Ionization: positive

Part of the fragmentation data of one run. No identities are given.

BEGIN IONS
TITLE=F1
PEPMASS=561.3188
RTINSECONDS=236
215.1286 100
552.3138 43
552.8195 37
121.0750 22
133.0872 18
558.2811 16
89.0597 15
216.1310 14
559.2839 13
125.0948 13
561.3196 13
189.1130 10
464.7672 10
177.1120 9
END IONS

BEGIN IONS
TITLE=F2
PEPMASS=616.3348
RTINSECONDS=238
616.3347 100
613.3282 18
215.1258 14
613.8278 13
614.3547 13
596.3383 9
596.8447 9
605.3377 6
605.8427 5
540.0063 4
597.3429 4
245.9348 4
477.9879 3
267.9404 3
END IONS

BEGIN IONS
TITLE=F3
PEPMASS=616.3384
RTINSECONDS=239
616.3362 100
215.1277 26
613.3251 13
613.8366 12
614.3581 12
596.3354 10
133.0853 10
596.8406 6
89.0603 6
605.3455 5
177.1112 5
216.1306 4
605.8459 4
540.0059 4
END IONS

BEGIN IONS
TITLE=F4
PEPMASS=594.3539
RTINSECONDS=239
215.1271 100
591.3185 40
89.0589 32
133.0867 32
592.3190 26
121.0750 17
591.8191 15
177.1113 14
216.1298 13
259.1533 12
303.1777 11
199.1335 11
585.3472 11
189.1140 8
END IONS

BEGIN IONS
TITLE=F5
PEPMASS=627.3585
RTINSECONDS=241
215.1295 100
618.3536 78
624.0267 66
618.8561 57
133.0843 49
624.3245 40
89.0591 37
624.8174 37
625.8362 31
623.8392 26
199.1328 24
295.1665 20
625.3342 19
616.3763 19
END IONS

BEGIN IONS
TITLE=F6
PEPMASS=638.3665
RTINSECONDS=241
215.1281 100
635.3612 69
636.3698 37
133.0834 37
635.8696 35
177.1119 26
89.0587 21
618.3514 16
629.8798 14
303.1795 14
636.8528 12
216.1339 12
627.3516 11
199.1346 10
END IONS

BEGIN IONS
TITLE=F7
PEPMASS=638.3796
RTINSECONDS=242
215.1273 100
635.3569 63
636.3690 56
133.0868 36
177.1086 23
635.8696 22
89.0587 20
199.1319 20
629.3676 19
303.1808 18
121.0792 17
636.8334 16
629.8727 16
216.1278 15
END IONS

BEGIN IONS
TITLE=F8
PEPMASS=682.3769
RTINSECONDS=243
682.3741 100
679.3712 30
680.3907 28
353.2299 19
215.1279 19
679.8851 18
133.0841 10
671.3861 10
671.8821 8
89.0604 7
662.3701 7
347.2080 5
673.3965 5
351.2154 4
END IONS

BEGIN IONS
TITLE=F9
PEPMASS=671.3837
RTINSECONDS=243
215.1269 100
133.0849 53
89.0598 34
134.0880 24
662.3818 21
177.1124 21
669.3900 18
370.2107 17
662.8693 17
668.3798 16
259.1570 15
191.1371 14
667.8495 14
349.1816 14
END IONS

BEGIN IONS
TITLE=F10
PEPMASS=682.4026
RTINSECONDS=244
679.3782 100
215.1281 88
679.8932 56
133.0849 56
680.3898 50
89.0604 41
216.1319 38
177.1133 36
680.8857 29
351.2162 22
673.9176 20
353.2295 19
259.1530 19
378.2233 19
END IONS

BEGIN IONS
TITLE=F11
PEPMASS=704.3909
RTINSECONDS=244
704.3873 100
701.3796 21
702.4011 20
701.8918 16
215.1257 15
693.8972 7
684.8970 7
229.1414 6
702.4649 6
177.1139 6
134.0920 6
702.3184 6
687.4103 5
259.1559 5
END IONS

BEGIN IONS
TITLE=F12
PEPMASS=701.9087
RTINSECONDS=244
215.1288 100
701.9027 93
699.4294 33
177.1080 23
693.8892 21
698.3907 19
387.2102 17
133.0938 17
435.2485 16
699.3331 16
700.3694 16
681.3300 16
374.2056 15
700.3394 15
END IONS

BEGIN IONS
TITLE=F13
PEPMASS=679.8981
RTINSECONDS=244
215.1273 100
677.3699 63
678.3868 31
89.0583 27
177.1115 24
133.0822 22
87.0448 15
349.2021 14
677.8468 14
353.2233 13
125.0644 12
199.1305 12
450.1958 11
677.9089 11
END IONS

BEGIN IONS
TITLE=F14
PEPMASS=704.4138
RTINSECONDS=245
215.1276 100
702.3929 49
701.3643 44
701.8978 38
133.0849 31
693.4064 26
177.1104 25
695.4245 21
89.0589 15
391.2287 14
259.1589 14
701.8071 13
658.3642 13
277.0982 12
END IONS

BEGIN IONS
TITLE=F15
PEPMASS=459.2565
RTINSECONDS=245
459.2564 100
143.1055 6
301.1566 6
457.2365 5
243.1517 5
165.1273 5
425.2520 5
181.0510 4
283.1538 4
457.2771 4
221.1361 4
295.1502 4
173.1145 4
172.1238 4
END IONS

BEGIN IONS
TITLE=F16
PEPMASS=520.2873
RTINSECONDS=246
520.2871 100
517.2744 47
199.1311 40
517.7796 28
518.2726 23
463.2393 13
321.1191 11
223.1276 10
311.1798 10
518.7630 10
89.0517 10
518.3279 10
237.1441 10
431.2207 10
END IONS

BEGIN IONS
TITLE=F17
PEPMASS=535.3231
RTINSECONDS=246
533.3018 100
199.1340 36
133.0867 33
515.2955 26
95.0843 21
229.1421 19
89.0587 17
177.1115 17
269.1432 17
127.1111 17
239.1512 13
375.1890 13
477.2922 13
189.1194 12
END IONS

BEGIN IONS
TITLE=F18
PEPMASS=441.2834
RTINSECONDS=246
441.2792 100
439.2301 22
285.0210 8
439.1891 7
263.0893 6
187.1102 6
315.0957 5
239.1255 5
439.2954 5
211.1405 5
304.1587 5
325.1179 5
213.1475 4
245.0715 4
END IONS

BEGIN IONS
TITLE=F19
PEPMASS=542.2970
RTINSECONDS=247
542.2962 100
539.2859 45
199.1306 42
539.7878 32
540.3097 23
200.1310 14
133.0831 13
166.0920 12
217.1577 10
135.1193 10
197.1311 10
343.1529 10
404.8435 10
522.2919 10
END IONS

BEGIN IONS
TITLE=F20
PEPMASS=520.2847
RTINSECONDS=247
520.2781 100
199.1326 52
517.2734 48
518.2806 25
517.7764 22
215.1284 21
89.0626 20
501.3172 17
517.2336 16
503.3358 15
125.0935 14
200.1327 14
207.0539 12
260.1350 11
END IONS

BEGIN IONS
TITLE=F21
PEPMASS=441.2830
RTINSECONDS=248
441.2835 100
439.2297 21
439.2703 6
139.0768 4
425.2346 4
209.1175 4
125.0914 4
425.2728 4
157.0872 4
87.0400 3
196.9800 3
173.0785 3
173.1053 3
369.2170 3
END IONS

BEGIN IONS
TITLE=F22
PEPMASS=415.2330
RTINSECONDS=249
415.2375 100
227.1247 25
97.1011 23
413.2220 19
107.0848 17
189.1180 17
125.0932 16
397.2663 14
199.1287 13
143.1062 12
144.1151 11
233.9903 11
392.1783 11
83.0872 10
END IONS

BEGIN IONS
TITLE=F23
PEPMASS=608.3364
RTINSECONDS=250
605.3340 100
608.3349 92
199.1344 45
606.3203 39
605.8338 26
215.1269 24
313.1677 16
93.0679 15
433.2379 14
513.2808 14
159.1017 13
133.0816 13
265.1576 12
363.2225 12
END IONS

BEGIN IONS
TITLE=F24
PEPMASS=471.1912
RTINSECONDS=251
471.1892 100
263.0770 28
245.0691 26
301.0947 23
159.1105 16
231.1189 16
469.2342 15
227.1294 13
469.2772 13
111.0775 11
388.1977 11
228.0694 10
311.1992 10
413.2630 9
END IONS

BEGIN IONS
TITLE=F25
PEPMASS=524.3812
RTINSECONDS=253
331.2123 100
521.3089 97
522.3052 62
199.1354 58
371.2447 48
522.2676 43
239.1692 36
177.1150 34
187.1314 33
339.2580 30
171.1080 28
251.0787 28
321.1671 27
521.9341 27
END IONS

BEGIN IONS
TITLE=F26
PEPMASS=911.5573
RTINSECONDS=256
911.5557 100
909.5363 11
909.4604 6
179.0726 4
907.6161 4
581.2982 3
109.0499 3
907.5010 3
343.1336 3
405.2015 3
490.8076 3
125.0969 3
377.1888 3
908.6168 3
END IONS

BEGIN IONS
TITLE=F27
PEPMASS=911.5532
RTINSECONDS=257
911.5558 100
909.5201 5
909.4703 3
267.0952 3
907.6110 3
207.1542 3
304.1364 3
579.3391 3
907.5718 2
695.3868 2
546.8613 2
190.0967 2
745.8990 2
265.1694 2
END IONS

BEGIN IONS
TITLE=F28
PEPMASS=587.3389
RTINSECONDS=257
587.3391 100
584.3173 33
585.2913 31
569.3312 24
133.0868 24
585.3323 22
429.2090 20
215.1255 14
165.0555 12
584.8338 12
227.1283 11
210.1225 11
233.0742 11
291.2033 11
END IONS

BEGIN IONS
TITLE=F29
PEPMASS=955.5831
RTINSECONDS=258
955.5820 100
953.5250 7
951.6216 4
952.5673 3
453.2558 3
797.4580 3
177.1035 3
798.4794 3
855.5186 3
952.5071 3
239.1480 2
466.2737 2
721.2781 2
524.3096 2
END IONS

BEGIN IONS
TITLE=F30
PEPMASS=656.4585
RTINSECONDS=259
239.1639 100
653.3707 81
653.3336 70
654.3521 58
199.1351 57
177.1110 47
277.2161 45
503.3132 42
654.3876 37
151.1007 34
321.2498 34
464.2882 33
133.0836 33
238.1528 31
END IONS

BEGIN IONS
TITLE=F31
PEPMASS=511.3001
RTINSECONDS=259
511.2997 100
508.2917 40
509.3212 40
509.2411 23
508.7923 22
215.1271 10
133.0995 10
239.1623 9
499.7902 8
177.1134 8
101.0586 8
155.1020 7
195.1378 7
99.0460 6
END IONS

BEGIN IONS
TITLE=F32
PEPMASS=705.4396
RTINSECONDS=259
705.4396 100
703.4030 5
177.1111 4
703.3438 3
702.3923 3
547.3168 3
375.1963 2
703.4991 2
187.1201 2
702.4607 2
702.8784 2
133.0843 2
215.1237 2
149.0899 2
END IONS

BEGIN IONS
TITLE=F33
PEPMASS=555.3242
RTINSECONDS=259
555.3242 100
552.3264 68
552.8231 37
553.3137 30
184.0717 22
199.1326 16
456.7607 11
97.0637 11
401.2084 10
137.0940 10
107.0777 9
456.2732 9
518.3235 9
147.1208 8
END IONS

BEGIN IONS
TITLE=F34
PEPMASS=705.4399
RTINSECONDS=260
705.4402 100
703.3842 10
702.3752 7
133.0873 5
508.2762 4
401.1841 3
653.3399 3
193.1182 3
201.1046 3
659.3683 3
701.8660 3
375.2019 3
480.2105 3
686.4626 3
END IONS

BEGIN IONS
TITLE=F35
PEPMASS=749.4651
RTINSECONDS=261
749.4683 100
747.4106 13
746.3412 5
429.7053 4
746.3884 4
215.1298 4
745.4020 4
746.4310 4
747.8804 3
745.5313 3
121.1004 3
191.1017 3
581.3263 3
265.1341 3
END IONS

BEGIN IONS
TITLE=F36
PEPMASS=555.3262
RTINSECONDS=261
555.3234 100
552.3135 30
552.8140 16
553.2948 16
184.0733 15
553.3481 12
199.1333 10
133.0875 9
239.1616 9
177.1112 7
173.1157 7
464.7632 6
215.1461 5
165.0907 5
END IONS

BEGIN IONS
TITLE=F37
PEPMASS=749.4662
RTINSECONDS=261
749.4609 100
747.4053 11
591.3352 5
745.5052 4
215.1219 4
468.1981 4
411.2433 4
608.6448 4
701.3285 4
321.2405 4
322.2497 4
373.2325 4
392.0604 4
547.3101 4
END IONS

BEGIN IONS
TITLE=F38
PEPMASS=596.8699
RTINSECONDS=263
595.3407 100
239.1610 81
89.0607 48
593.3287 37
215.1277 36
570.3570 33
177.1126 31
189.1232 30
594.8616 30
594.3624 29
133.0856 28
199.1301 27
537.2849 25
578.3325 24
END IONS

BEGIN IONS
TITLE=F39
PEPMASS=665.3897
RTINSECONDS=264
665.3904 100
662.3846 35
663.3758 24
662.8832 23
663.8713 9
215.1269 8
239.1644 8
321.2408 7
199.1359 7
586.8530 6
303.1869 6
566.3274 5
177.1108 4
655.3579 4
END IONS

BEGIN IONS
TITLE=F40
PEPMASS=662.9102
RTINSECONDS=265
661.3873 100
239.1664 75
199.1308 68
659.3926 64
636.8949 61
661.3271 55
660.3712 53
574.8296 47
659.8666 42
660.3273 38
173.1291 36
409.2223 36
333.1986 34
475.2489 32
END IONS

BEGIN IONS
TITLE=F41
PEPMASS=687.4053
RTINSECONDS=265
687.4053 100
684.3900 53
685.3738 26
685.4230 20
215.1264 12
199.1336 12
684.9144 11
658.4037 10
684.3441 9
239.1634 9
608.3632 9
685.8500 9
339.2531 8
259.2009 7
END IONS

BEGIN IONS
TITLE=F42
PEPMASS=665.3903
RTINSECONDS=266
665.3882 100
662.3807 23
662.8835 20
663.4003 19
240.1676 6
663.2999 6
200.1364 6
277.2126 6
143.1047 6
215.1293 6
663.8362 6
199.1291 5
321.2426 4
566.8308 4
END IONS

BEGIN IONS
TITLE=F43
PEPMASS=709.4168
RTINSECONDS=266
709.4158 100
706.4053 26
707.4136 24
706.9252 20
707.8630 12
215.1259 12
133.0860 11
340.2609 6
630.3691 6
691.4329 6
577.2820 6
539.2845 5
525.2808 5
541.2914 5
END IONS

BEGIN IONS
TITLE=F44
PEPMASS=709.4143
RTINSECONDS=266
709.4175 100
707.4195 32
706.9139 31
706.3979 22
630.3718 16
339.2533 14
199.1309 10
707.9102 9
215.1282 9
239.1651 9
610.3493 8
173.1180 7
610.8528 7
681.4119 6
END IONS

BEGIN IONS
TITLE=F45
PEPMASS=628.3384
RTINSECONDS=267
628.3336 100
215.1273 25
625.3270 23
626.3497 22
625.8259 21
201.1116 13
89.0591 12
133.0837 11
245.1406 9
177.1169 8
625.0335 6
216.1316 6
199.1293 6
608.3502 6
END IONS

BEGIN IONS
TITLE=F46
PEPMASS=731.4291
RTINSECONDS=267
731.4283 100
729.4187 29
321.2419 25
728.9293 17
728.4179 17
89.0599 13
199.1292 10
133.0876 9
405.2293 8
279.1506 8
727.8934 8
309.1791 7
722.9320 7
215.1253 7
END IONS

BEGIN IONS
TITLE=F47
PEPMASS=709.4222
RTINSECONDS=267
709.4180 100
706.9213 27
706.4050 24
707.4067 20
707.3690 17
680.4098 12
89.0607 10
381.2609 7
707.9077 7
282.1489 7
339.2517 7
313.1825 7
705.7194 7
199.1318 7
END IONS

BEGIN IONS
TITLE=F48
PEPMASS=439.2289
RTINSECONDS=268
439.2325 100
437.2420 18
294.1132 14
233.1359 13
437.2700 12
436.2682 12
312.1234 9
246.1536 7
421.2215 7
133.0931 7
280.1563 7
295.1123 6
423.1299 6
285.0576 6
END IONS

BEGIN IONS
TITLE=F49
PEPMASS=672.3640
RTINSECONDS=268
672.3676 100
215.1271 49
669.3600 44
669.8595 37
89.0625 28
201.1109 25
670.3394 21
670.3818 19
125.0964 19
383.2482 12
659.3699 12
670.8457 11
109.0961 10
651.3501 10
END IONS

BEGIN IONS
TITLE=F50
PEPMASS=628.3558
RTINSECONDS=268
625.3350 100
201.1144 73
215.1242 64
625.0325 50
625.8318 49
626.3591 43
259.1487 42
189.1189 37
626.3200 37
89.0619 32
177.1127 32
201.0858 29
216.1279 29
199.1316 28
END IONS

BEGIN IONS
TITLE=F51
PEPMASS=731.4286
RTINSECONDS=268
731.4260 100
728.4254 37
728.9129 34
729.4030 32
728.3733 19
405.2237 12
125.0590 12
371.1629 10
507.2758 9
277.2170 8
381.1639 8
696.3577 8
101.0667 8
241.0471 8
END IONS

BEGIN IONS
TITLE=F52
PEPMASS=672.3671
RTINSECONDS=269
672.3588 100
670.3666 40
669.3611 34
215.1250 30
669.8675 29
201.1118 23
109.1008 9
635.3926 8
245.1408 8
199.1329 8
259.1543 8
663.3770 7
183.1055 7
303.1818 7
END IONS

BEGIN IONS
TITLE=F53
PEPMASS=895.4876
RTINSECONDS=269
895.4852 100
891.5137 7
893.5247 6
891.4567 4
833.9627 4
493.2688 4
215.1226 4
481.2530 3
892.5496 3
892.4807 3
339.1132 3
353.2227 3
888.0306 3
893.4785 3
END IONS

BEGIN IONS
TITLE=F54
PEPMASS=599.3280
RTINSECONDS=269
599.3331 100
596.3227 37
215.1280 37
187.1354 30
597.3271 30
133.0880 20
89.0611 13
596.8559 12
192.1220 11
216.1303 9
579.8422 9
177.1125 9
397.2180 9
379.2411 9
END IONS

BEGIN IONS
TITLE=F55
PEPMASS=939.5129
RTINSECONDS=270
939.5138 100
937.5015 6
937.5594 6
935.5637 4
215.1248 4
936.5634 3
935.4652 3
285.0171 2
241.1397 2
629.3015 2
507.2596 2
668.3456 2
918.5237 2
738.8486 2
END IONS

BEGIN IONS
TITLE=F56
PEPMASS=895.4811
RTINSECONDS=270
895.4905 100
215.1274 8
893.5001 7
893.4546 6
892.5447 6
891.5298 6
892.4778 5
893.9446 5
677.3824 4
89.0606 4
547.0901 3
891.4722 3
216.1329 3
707.3873 3
END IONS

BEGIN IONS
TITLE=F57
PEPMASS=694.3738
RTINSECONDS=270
694.3768 100
691.8880 35
692.4065 34
691.3671 30
215.1234 29
201.1108 19
450.7191 14
153.0897 11
111.0794 11
369.1829 11
183.1016 10
419.2679 10
503.2844 10
97.1016 10
END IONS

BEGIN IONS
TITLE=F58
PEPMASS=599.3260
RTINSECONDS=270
599.3323 100
597.3291 61
215.1261 49
187.1346 32
596.3234 30
579.3292 23
597.8235 21
175.0980 20
199.1308 18
89.0586 18
391.2262 16
303.1818 14
133.0907 14
277.2263 14
END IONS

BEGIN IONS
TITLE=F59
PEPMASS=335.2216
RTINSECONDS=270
335.2177 100
333.1681 11
333.2054 8
273.1170 7
123.1194 7
189.0831 6
179.0438 6
300.2064 6
123.0408 6
249.1091 6
251.0926 5
217.0431 5
259.1085 5
98.1075 5
END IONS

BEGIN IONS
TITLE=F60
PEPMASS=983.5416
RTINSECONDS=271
983.5402 100
981.5826 5
979.5795 5
980.5065 3
304.1924 3
981.5255 2
547.2993 2
980.5800 2
979.4998 2
676.8688 2
215.1249 2
547.3624 2
606.3426 1
577.3414 1
END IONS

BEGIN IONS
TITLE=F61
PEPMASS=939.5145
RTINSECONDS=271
939.5146 100
937.5481 9
935.5671 8
935.5237 6
937.4600 4
936.5603 3
683.3774 3
591.2877 3
545.3794 2
724.8749 2
936.4581 2
387.2106 2
151.0785 2
305.1288 2
END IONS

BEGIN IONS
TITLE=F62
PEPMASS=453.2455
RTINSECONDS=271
453.2465 100
451.2376 38
451.2579 35
155.1036 16
195.1029 16
139.1086 15
295.1636 12
275.1983 11
439.1831 11
145.1113 10
419.3785 10
177.0874 10
374.3426 10
148.1266 9
END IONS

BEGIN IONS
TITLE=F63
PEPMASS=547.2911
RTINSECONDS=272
547.2874 100
545.3099 35
215.1266 25
544.2767 15
545.2633 14
97.0997 10
133.0842 8
197.1178 8
517.1826 8
171.1125 7
544.3515 7
177.1098 7
231.1706 7
527.3073 7
END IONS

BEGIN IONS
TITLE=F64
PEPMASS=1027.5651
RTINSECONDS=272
1027.5680 100
1023.6097 7
1024.6134 5
1025.5564 4
259.1586 3
215.1255 3
1024.5640 2
534.3217 2
260.1593 2
303.1783 1
839.4512 1
1010.5537 1
636.7634 1
819.3592 1
END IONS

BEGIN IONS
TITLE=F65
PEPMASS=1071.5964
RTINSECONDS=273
1071.5933 100
215.1265 7
1067.6348 6
883.4835 3
1068.5865 3
1067.5521 2
1068.6423 2
366.2016 2
371.1604 1
563.3487 1
1069.5938 1
217.1369 1
259.1464 1
310.1566 1
END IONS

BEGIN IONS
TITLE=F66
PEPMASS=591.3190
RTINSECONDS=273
591.3181 100
215.1269 45
589.3293 21
588.3082 20
588.8055 14
189.1124 11
571.3248 8
588.3497 7
199.1362 7
133.0853 7
553.3032 6
369.2331 5
125.0978 5
588.3913 5
END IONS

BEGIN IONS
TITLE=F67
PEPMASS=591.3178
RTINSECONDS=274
591.3168 100
215.1255 26
588.3096 25
589.3369 19
588.8262 11
133.0872 9
216.1316 7
571.3237 6
125.0959 6
89.0586 6
189.1125 5
303.1781 4
259.1528 4
497.3002 4
END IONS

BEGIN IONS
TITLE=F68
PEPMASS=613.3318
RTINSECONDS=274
613.3306 100
215.1278 29
611.3411 25
610.3264 15
611.3024 14
610.8223 12
216.1337 10
125.0948 8
89.0612 7
611.8135 7
189.1104 7
177.1115 6
609.8425 6
199.1303 5
END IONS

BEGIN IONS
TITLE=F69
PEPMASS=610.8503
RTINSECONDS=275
215.1281 100
609.3480 19
189.1144 18
177.1127 17
133.0853 14
608.3383 13
89.0588 13
593.8361 13
121.0744 11
303.1791 11
593.3365 10
607.3465 10
259.1531 9
101.0582 9
END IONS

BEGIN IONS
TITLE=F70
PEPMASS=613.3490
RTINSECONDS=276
215.1272 100
611.3369 29
610.8328 21
610.3243 20
199.1316 14
177.1123 11
209.1188 10
189.1084 9
303.1836 9
216.1322 8
97.0995 7
133.0844 7
213.1143 6
540.3540 6
END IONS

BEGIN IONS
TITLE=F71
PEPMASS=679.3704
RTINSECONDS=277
679.3707 100
215.1269 81
676.8922 23
677.3971 22
676.3634 19
125.0983 9
659.8795 9
216.1312 8
121.0768 7
197.1216 6
323.1871 5
190.1105 5
393.2150 5
651.3682 5
END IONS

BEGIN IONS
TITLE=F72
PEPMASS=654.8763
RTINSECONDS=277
215.1279 100
654.8671 43
653.3276 26
651.3629 23
653.3606 22
133.0878 16
303.1840 16
199.1305 14
121.0747 11
652.3915 11
259.1514 10
347.2069 10
638.3788 10
321.1235 9
END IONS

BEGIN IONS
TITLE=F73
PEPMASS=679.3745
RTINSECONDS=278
679.3663 100
215.1284 47
677.3930 29
676.3782 23
676.8907 19
676.8660 16
216.1314 14
133.0879 9
303.1758 9
199.1320 6
259.1523 6
391.2375 6
659.8986 6
165.0907 6
END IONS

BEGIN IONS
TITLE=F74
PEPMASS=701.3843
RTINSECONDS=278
701.3798 100
215.1285 58
699.3742 32
698.3769 18
698.9045 15
216.1295 13
133.0838 12
303.1835 9
347.1992 7
187.0727 6
189.1140 6
423.2708 6
199.1271 5
304.1837 5
END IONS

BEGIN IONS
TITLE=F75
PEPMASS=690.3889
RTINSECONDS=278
687.3957 100
215.1282 86
686.8996 33
687.9003 33
688.4040 28
681.8825 23
682.3934 19
259.1535 18
121.0726 17
688.3608 17
133.0834 17
651.3568 17
687.8488 16
199.1315 15
END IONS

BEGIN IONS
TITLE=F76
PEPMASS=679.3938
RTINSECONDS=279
215.1279 100
677.3962 66
676.3747 33
676.8775 29
171.1357 23
89.0604 22
133.0851 20
121.0744 17
216.1267 14
199.1311 14
503.2471 13
209.1186 13
523.3274 13
259.1503 12
END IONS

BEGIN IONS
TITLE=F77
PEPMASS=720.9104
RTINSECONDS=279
215.1270 100
719.4073 62
718.3949 29
720.9091 26
717.3973 25
199.1319 21
133.0840 19
719.3549 17
177.1123 17
717.3503 17
216.1334 15
121.0747 14
303.1833 13
197.1181 13
END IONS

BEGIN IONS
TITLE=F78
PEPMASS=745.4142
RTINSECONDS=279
745.4109 100
215.1283 46
743.4113 31
742.9274 27
742.4013 27
177.1170 14
259.1512 12
216.1303 12
133.0868 11
725.4151 11
741.9341 11
303.1787 10
89.0578 8
460.2697 7
END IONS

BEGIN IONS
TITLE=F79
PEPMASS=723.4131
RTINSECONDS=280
215.1262 100
721.4144 61
720.9154 56
133.0837 34
720.3924 32
721.9065 25
720.4645 23
259.1551 22
303.1801 22
89.0611 22
185.1158 19
216.1375 16
658.4326 16
719.3832 16
END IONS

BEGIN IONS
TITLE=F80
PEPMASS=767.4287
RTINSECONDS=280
767.4245 100
215.1260 51
765.4572 47
764.9403 34
764.4413 31
765.3994 23
763.4389 21
764.4003 19
184.0772 14
718.5363 14
133.0866 12
765.9255 12
189.1199 12
336.2099 11
END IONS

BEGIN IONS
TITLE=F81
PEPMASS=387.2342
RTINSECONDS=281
387.2364 100
385.2524 8
369.1973 4
97.0981 4
128.0802 4
123.1158 4
133.0625 4
213.0484 4
167.0701 3
216.0250 3
235.1758 3
173.0571 3
243.1436 3
244.1234 3
END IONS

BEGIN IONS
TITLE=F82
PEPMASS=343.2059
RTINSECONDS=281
123.1126 100
133.1048 91
274.0831 91
189.1123 85
341.2631 85
187.1040 74
257.1266 74
187.1265 72
233.1106 70
85.1022 67
177.0376 67
216.0867 67
229.0839 67
265.9835 67
END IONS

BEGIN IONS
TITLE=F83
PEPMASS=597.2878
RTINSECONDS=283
597.2911 100
595.3438 21
409.1829 10
594.3563 8
215.1301 8
133.0868 5
227.1260 4
488.2980 4
594.8234 4
229.1381 4
581.3297 4
125.0907 4
437.2132 4
93.0736 4
END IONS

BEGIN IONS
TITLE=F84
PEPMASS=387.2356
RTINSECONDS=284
387.2322 100
107.0831 7
385.2816 6
385.2654 6
171.1250 5
159.1098 5
163.0332 4
103.0386 4
267.2001 4
385.2199 4
140.1431 4
197.0836 4
276.1206 4
385.1438 4
END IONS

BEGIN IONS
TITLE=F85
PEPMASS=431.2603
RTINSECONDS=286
431.2607 100
133.0628 40
297.1310 18
134.0721 5
247.1822 3
289.1839 3
129.0523 3
331.2284 3
354.9492 3
429.2810 3
133.1195 3
209.1377 3
287.1463 2
387.2134 2
END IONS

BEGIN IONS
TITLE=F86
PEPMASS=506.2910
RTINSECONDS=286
506.2891 100
503.2766 61
171.1376 53
504.2898 38
503.7826 28
503.3490 20
199.1360 14
127.1102 14
177.1147 14
179.1005 12
215.1349 12
493.2405 12
161.1299 12
133.0849 11
END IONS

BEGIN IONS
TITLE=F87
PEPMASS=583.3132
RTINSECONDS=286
583.3086 100
581.3225 14
581.2999 13
199.1293 7
171.1413 7
125.0930 7
580.3076 6
89.0592 6
415.2345 5
227.1266 5
395.2065 5
580.8018 5
580.3508 4
409.2148 4
END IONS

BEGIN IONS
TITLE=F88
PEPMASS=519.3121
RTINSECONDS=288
519.3167 100
517.3085 20
517.7783 8
133.0845 5
501.3340 4
502.3380 4
503.3366 4
403.2431 4
331.1772 3
401.2431 3
109.0625 3
414.1572 3
267.1591 3
516.3434 3
END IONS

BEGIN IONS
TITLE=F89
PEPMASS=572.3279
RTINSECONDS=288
572.3287 100
171.1366 68
569.3289 47
199.1329 39
569.8245 36
570.3210 28
215.1262 26
89.0594 20
177.1170 18
236.0634 16
207.1399 14
109.0978 14
133.0821 13
537.3317 13
END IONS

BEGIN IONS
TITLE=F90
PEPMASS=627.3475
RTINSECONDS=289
627.3422 100
624.0336 53
625.3217 46
624.3580 30
133.0853 24
171.1390 21
199.1322 18
227.1253 17
215.1243 16
625.0488 10
121.1023 10
143.1060 10
101.0591 9
407.9932 9
END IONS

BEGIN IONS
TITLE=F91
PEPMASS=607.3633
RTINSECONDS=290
607.3665 100
605.3282 50
605.8317 30
604.3265 16
215.1268 9
199.1304 8
133.0856 8
605.4018 8
171.1349 7
604.8332 6
604.4077 5
463.2480 4
603.8370 4
593.3572 4
END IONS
